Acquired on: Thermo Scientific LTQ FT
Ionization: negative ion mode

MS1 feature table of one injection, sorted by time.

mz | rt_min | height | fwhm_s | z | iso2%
464.998 | 10.59 | 3.9e3 | 14 | - | -
501.047 | 10.59 | 2.2e3 | 14 | - | -
1047.459 | 10.59 | 2.1e3 | 14 | - | -
670.991 | 10.59 | 2.0e3 | 29 | - | -
715.002 | 10.59 | 1.7e3 | 18 | - | -
1117.135 | 10.59 | 1.5e3 | 20 | - | -
303.003 | 10.59 | 1.5e3 | 24 | - | -
798.136 | 10.59 | 1.4e3 | 26 | - | -
889.110 | 10.63 | 1.0e4 | 12 | 1 | -
905.081 | 10.63 | 8.7e3 | 12 | 1 | -
401.034 | 10.63 | 7.7e3 | 14 | - | -
663.061 | 10.63 | 5.1e3 | 12 | - | -
899.065 | 10.63 | 5.0e3 | 12 | 1 | -
435.036 | 10.63 | 4.7e3 | 14 | - | -
693.019 | 10.63 | 3.9e3 | 14 | - | -
692.014 | 10.63 | 3.8e3 | 26 | - | -
1095.154 | 10.63 | 3.5e3 | 9 | - | -
1111.122 | 10.63 | 3.3e3 | 9 | - | -
668.995 | 10.63 | 3.2e3 | 31 | - | -
586.172 | 10.63 | 3.1e3 | 14 | - | -
427.002 | 10.63 | 2.9e3 | 18 | - | -
699.042 | 10.63 | 2.9e3 | 26 | - | -
385.099 | 10.63 | 2.8e3 | 20 | - | -
782.170 | 10.63 | 2.3e3 | 9 | - | -
678.045 | 10.63 | 2.1e3 | 11 | - | -
227.017 | 10.63 | 1.9e3 | 16 | - | -
705.048 | 10.63 | 1.8e3 | 24 | - | -
1127.090 | 10.63 | 1.8e3 | 9 | - | -
1133.105 | 10.63 | 1.8e3 | 16 | - | -
303.012 | 10.63 | 1.7e3 | 14 | - | -
911.091 | 10.63 | 1.7e3 | 22 | - | -
547.152 | 10.63 | 1.5e3 | 26 | - | -
471.993 | 10.63 | 1.5e3 | 14 | - | -
531.027 | 10.63 | 1.5e3 | 24 | - | -
161.045 | 10.63 | 1.1e3 | 24 | - | -
425.005 | 10.66 | 5.0e3 | 16 | - | -
921.048 | 10.66 | 3.2e3 | 14 | 1 | -
1057.348 | 10.66 | 2.5e3 | 33 | - | -
249.000 | 10.66 | 2.3e3 | 31 | - | -
486.981 | 10.66 | 2.0e3 | 31 | - | -
